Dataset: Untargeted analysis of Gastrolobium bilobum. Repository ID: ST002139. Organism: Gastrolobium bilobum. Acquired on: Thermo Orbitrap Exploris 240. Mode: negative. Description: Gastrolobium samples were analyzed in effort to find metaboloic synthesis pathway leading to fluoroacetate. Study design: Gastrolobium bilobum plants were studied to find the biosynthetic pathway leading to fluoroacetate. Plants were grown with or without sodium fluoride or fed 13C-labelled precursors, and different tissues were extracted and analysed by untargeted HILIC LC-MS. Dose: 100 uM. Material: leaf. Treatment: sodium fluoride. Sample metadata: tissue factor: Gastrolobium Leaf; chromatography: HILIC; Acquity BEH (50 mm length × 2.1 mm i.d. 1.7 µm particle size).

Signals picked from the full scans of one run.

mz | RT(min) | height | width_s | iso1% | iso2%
234.7613 | 1.51 | 7.8e4 | 4 | - | -
91.0244 | 1.51 | 5.6e4 | 3 | - | -
96.9766 | 1.51 | 5.6e4 | 1 | - | -
184.0615 | 1.51 | 4.2e5 | 1 | - | -
166.0509 | 1.51 | 1.3e5 | 2 | - | -
449.2027 | 1.51 | 9.2e4 | 1 | - | -
283.0685 | 1.51 | 8.2e4 | 1 | - | -
373.1168 | 1.51 | 7.1e4 | 2 | - | -
125.9000 | 1.51 | 5.2e4 | 4 | - | -
593.1512 | 1.51 | 5.0e5 | 2 | 33 | -
232.7638 | 1.51 | 1.2e5 | 2 | - | -
629.1277 | 1.52 | 9.1e4 | 2 | - | -
141.8680 | 1.52 | 8.2e4 | 1 | - | -
179.9584 | 1.52 | 5.4e4 | 1 | - | -
100.9048 | 1.52 | 5.2e4 | 6 | - | -
188.0353 | 1.52 | 2.8e5 | 1 | - | -
223.9084 | 1.52 | 5.9e4 | 2 | - | -
370.0991 | 1.52 | 1.0e5 | 2 | - | -
230.1034 | 1.52 | 6.1e4 | 3 | - | -
244.0132 | 1.52 | 5.2e4 | 1 | - | -
413.2180 | 1.52 | 2.6e5 | 1 | 28 | -
221.0666 | 1.52 | 1.8e5 | 3 | - | -
459.2238 | 1.52 | 8.1e4 | 1 | - | -
145.0142 | 1.52 | 5.2e4 | 1 | - | -
199.0379 | 1.53 | 3.0e5 | 2 | - | -
231.9371 | 1.53 | 1.9e5 | 2 | - | -
199.8869 | 1.53 | 6.3e4 | 2 | - | -
252.0514 | 1.53 | 2.7e5 | 1 | - | -
197.8898 | 1.53 | 2.0e5 | 3 | - | -
209.0666 | 1.53 | 1.6e5 | 2 | - | -
201.0349 | 1.53 | 8.6e4 | 1 | - | -
182.9991 | 1.53 | 5.8e4 | 3 | - | -
181.0177 | 1.53 | 4.9e5 | 3 | 7 | -
284.0623 | 1.53 | 3.3e5 | 1 | - | -
120.0316 | 1.53 | 1.9e5 | 2 | - | -
418.0990 | 1.53 | 1.3e5 | 1 | - | -
363.0286 | 1.53 | 1.2e5 | 1 | - | -
391.0805 | 1.53 | 1.1e5 | 1 | - | -
231.9467 | 1.53 | 9.0e4 | 1 | - | -
190.8585 | 1.53 | 7.8e4 | 2 | - | -
325.0782 | 1.53 | 7.8e4 | 4 | - | -
401.1088 | 1.53 | 1.6e5 | 1 | - | -
68.9958 | 1.53 | 1.2e5 | 3 | - | -
259.0404 | 1.53 | 9.7e4 | 1 | - | -
226.0124 | 1.53 | 7.5e4 | 2 | - | -
407.1097 | 1.53 | 6.2e4 | 1 | - | -
217.0982 | 1.53 | 5.5e4 | 1 | - | -
257.0434 | 1.54 | 3.3e5 | 1 | - | -
146.9660 | 1.54 | 2.4e5 | 3 | - | -
189.0339 | 1.54 | 1.4e5 | 1 | - | -
351.1197 | 1.54 | 6.7e4 | 2 | - | -
155.8742 | 1.54 | 2.2e5 | 9 | - | -
247.0724 | 1.54 | 1.4e5 | 2 | - | -
388.0887 | 1.54 | 1.7e5 | 1 | - | -
157.8719 | 1.54 | 1.6e5 | 8 | - | -
376.8122 | 1.54 | 1.1e5 | 4 | - | -
214.8800 | 1.54 | 4.4e5 | 3 | - | -
361.0698 | 1.54 | 1.4e5 | 1 | - | -
243.1714 | 1.54 | 1.4e5 | 1 | - | -
182.8966 | 1.54 | 1.2e5 | 4 | - | -
88.0040 | 1.54 | 5.7e4 | 2 | - | -
197.9631 | 1.54 | 5.5e4 | 2 | - | -
386.8413 | 1.55 | 2.6e5 | 5 | - | -
371.0984 | 1.55 | 1.6e5 | 1 | - | -
216.8769 | 1.55 | 1.5e5 | 3 | - | -
337.8433 | 1.55 | 7.9e4 | 7 | - | -
277.1557 | 1.55 | 8.5e4 | 1 | - | -
330.8072 | 1.55 | 5.9e4 | 3 | - | -
141.8681 | 1.55 | 1.5e5 | 3 | - | -
143.8652 | 1.55 | 1.2e5 | 2 | - | -
93.0079 | 1.55 | 4.8e5 | 4 | - | -
188.8614 | 1.55 | 1.1e5 | 2 | - | -
227.0580 | 1.55 | 8.3e4 | 3 | - | -
159.8787 | 1.56 | 6.4e4 | 2 | - | -
252.0184 | 1.56 | 5.4e4 | 2 | - | -
197.8522 | 1.56 | 5.4e4 | 1 | - | -
183.9919 | 1.56 | 2.6e5 | 26 | - | -
340.8375 | 1.56 | 1.4e5 | 7 | - | -
178.8152 | 1.56 | 6.2e4 | 2 | - | -
339.8383 | 1.56 | 5.5e5 | 9 | - | -
191.0197 | 1.56 | 5.2e5 | 2 | 9 | -
129.0193 | 1.56 | 1.9e5 | 2 | - | -
215.9731 | 1.56 | 6.5e4 | 5 | - | -
187.0977 | 1.56 | 5.2e4 | 2 | - | -
133.0506 | 1.56 | 4.6e5 | 7 | - | -
224.8035 | 1.56 | 1.3e5 | 9 | - | -
387.1659 | 1.56 | 1.1e5 | 1 | - | -
244.0828 | 1.56 | 6.5e4 | 2 | - | -
413.0035 | 1.56 | 5.6e4 | 1 | - | -
93.0078 | 1.57 | 4.7e5 | 1 | - | -
330.0691 | 1.57 | 1.6e5 | 1 | - | -
75.0087 | 1.57 | 1.3e5 | 9 | - | -
479.1399 | 1.57 | 7.1e4 | 1 | - | -
418.0204 | 1.57 | 6.8e4 | 1 | - | -
227.0036 | 1.57 | 5.6e4 | 6 | - | -
385.0993 | 1.57 | 4.5e5 | 1 | 17 | -
335.0869 | 1.57 | 1.7e5 | 1 | - | -
308.0672 | 1.57 | 1.7e5 | 1 | - | -
405.1641 | 1.57 | 1.3e5 | 1 | - | -
270.1030 | 1.57 | 1.2e5 | 1 | - | -
335.0612 | 1.57 | 1.1e5 | 1 | - | -
469.1117 | 1.57 | 7.0e4 | 1 | - | -
406.9788 | 1.57 | 6.8e4 | 1 | - | -
389.0420 | 1.57 | 6.3e4 | 1 | - | -
340.0774 | 1.57 | 5.4e4 | 1 | - | -
317.1118 | 1.57 | 4.3e5 | 1 | 11 | -
341.8353 | 1.57 | 1.9e5 | 9 | 32 | -
333.0985 | 1.57 | 1.8e5 | 1 | - | -
306.0796 | 1.57 | 1.7e5 | 1 | - | -
303.0504 | 1.57 | 1.4e5 | 1 | - | -
435.0961 | 1.57 | 7.8e4 | 1 | - | -
371.0310 | 1.57 | 7.8e4 | 1 | - | -
404.9811 | 1.57 | 6.6e4 | 1 | - | -
305.0471 | 1.57 | 5.4e4 | 1 | - | -
451.2186 | 1.57 | 9.2e4 | 2 | - | -
189.9402 | 1.57 | 7.2e4 | 4 | - | -
142.9446 | 1.57 | 5.2e4 | 2 | - | -
468.2088 | 1.58 | 5.6e4 | 1 | - | -
147.0663 | 1.58 | 1.9e5 | 4 | - | -
161.0092 | 1.58 | 1.2e5 | 1 | - | -
331.9324 | 1.58 | 5.8e4 | 4 | - | -
300.0937 | 1.58 | 9.8e4 | 1 | - | -
273.0747 | 1.58 | 1.6e5 | 1 | - | -
68.9958 | 1.58 | 1.2e5 | 1 | - | -
175.9418 | 1.58 | 6.9e4 | 4 | - | -
431.1194 | 1.58 | 5.8e4 | 1 | - | -
389.1819 | 1.59 | 1.8e5 | 1 | 21 | -
150.0421 | 1.59 | 1.7e5 | 1 | - | -
283.1036 | 1.59 | 1.4e5 | 1 | - | -
98.9068 | 1.59 | 5.4e4 | 3 | - | -
311.1686 | 1.59 | 7.1e4 | 7 | - | -
194.9243 | 1.59 | 5.3e4 | 7 | - | -
173.0045 | 1.59 | 7.1e4 | 8 | - | -
187.8559 | 1.59 | 5.5e4 | 1 | - | -
473.2024 | 1.59 | 6.2e4 | 1 | - | -
238.8582 | 1.59 | 6.2e4 | 2 | - | -
165.8366 | 1.59 | 5.7e4 | 5 | - | -
258.9159 | 1.60 | 2.6e5 | 9 | - | -
129.9758 | 1.60 | 5.4e4 | 2 | - | -
245.9842 | 1.60 | 1.8e5 | 7 | - | -
93.0079 | 1.60 | 5.2e5 | 3 | - | -
362.9698 | 1.60 | 3.1e5 | 16 | - | -
223.9086 | 1.60 | 9.0e4 | 5 | - | -
194.9886 | 1.60 | 7.4e4 | 4 | - | -
262.9759 | 1.60 | 6.7e4 | 2 | - | -
274.8904 | 1.60 | 5.7e4 | 2 | - | -
248.9595 | 1.60 | 5.6e4 | 6 | - | -
293.0490 | 1.60 | 1.4e5 | 3 | - | -
225.0616 | 1.60 | 8.2e4 | 4 | - | -
234.7613 | 1.60 | 6.8e4 | 2 | - | -
89.0244 | 1.61 | 4.5e5 | 10 | - | -
311.1139 | 1.61 | 1.4e5 | 1 | - | -
408.8233 | 1.61 | 7.6e4 | 4 | - | -
202.0732 | 1.61 | 7.2e4 | 1 | - | -
266.0895 | 1.61 | 6.8e4 | 1 | - | -
315.0509 | 1.61 | 6.2e4 | 1 | - | -
242.0518 | 1.61 | 3.6e5 | 4 | - | -
214.0568 | 1.61 | 2.3e5 | 1 | - | -
335.8910 | 1.61 | 1.9e5 | 7 | - | -
265.0541 | 1.61 | 1.4e5 | 2 | - | -
341.1089 | 1.61 | 8.1e4 | 1 | - | -
101.9338 | 1.61 | 5.4e4 | 4 | - | -
197.0667 | 1.61 | 3.9e5 | 2 | - | -
151.0612 | 1.61 | 3.0e5 | 1 | - | -
358.0993 | 1.61 | 1.3e5 | 1 | - | -
113.9890 | 1.61 | 1.0e5 | 2 | - | -
98.9719 | 1.61 | 8.7e4 | 3 | - | -
143.9520 | 1.61 | 8.1e4 | 4 | - | -
197.8522 | 1.61 | 6.9e4 | 1 | - | -
239.9030 | 1.61 | 6.0e4 | 3 | - | -
159.8787 | 1.61 | 5.8e4 | 2 | - | -
318.9798 | 1.61 | 1.2e5 | 13 | - | -
330.0467 | 1.61 | 1.1e5 | 2 | - | -
175.0248 | 1.61 | 8.1e4 | 2 | - | -
146.0347 | 1.61 | 7.9e4 | 1 | - | -
472.8337 | 1.61 | 6.3e4 | 3 | - | -
137.9866 | 1.61 | 5.2e4 | 14 | - | -
404.8463 | 1.61 | 5.2e4 | 1 | - | -
118.9925 | 1.62 | 2.7e5 | 16 | - | -
179.0561 | 1.62 | 1.6e5 | 4 | - | -
273.8911 | 1.62 | 1.3e5 | 3 | - | -
185.9474 | 1.62 | 1.1e5 | 5 | - | -
397.1140 | 1.62 | 6.0e4 | 1 | - | -
469.1118 | 1.62 | 2.2e5 | 1 | - | -
496.1309 | 1.62 | 2.1e5 | 1 | - | -
479.1407 | 1.62 | 1.5e5 | 1 | - | -
249.9423 | 1.62 | 1.4e5 | 2 | - | -
68.9958 | 1.62 | 1.3e5 | 2 | - | -
142.9817 | 1.62 | 9.0e4 | 9 | - | -
471.1089 | 1.62 | 9.0e4 | 1 | - | -
157.9313 | 1.62 | 8.9e4 | 3 | - | -
134.0473 | 1.62 | 8.0e4 | 4 | - | -
296.0735 | 1.62 | 7.9e4 | 1 | - | -
195.9058 | 1.62 | 7.6e4 | 4 | - | -
185.0315 | 1.62 | 6.6e4 | 2 | - | -
139.0036 | 1.62 | 6.2e4 | 1 | - | -
180.9732 | 1.62 | 5.8e4 | 4 | - | -
394.8906 | 1.62 | 5.7e4 | 3 | - | -
299.9192 | 1.62 | 1.7e5 | 4 | - | -
493.1562 | 1.62 | 1.4e5 | 1 | - | -
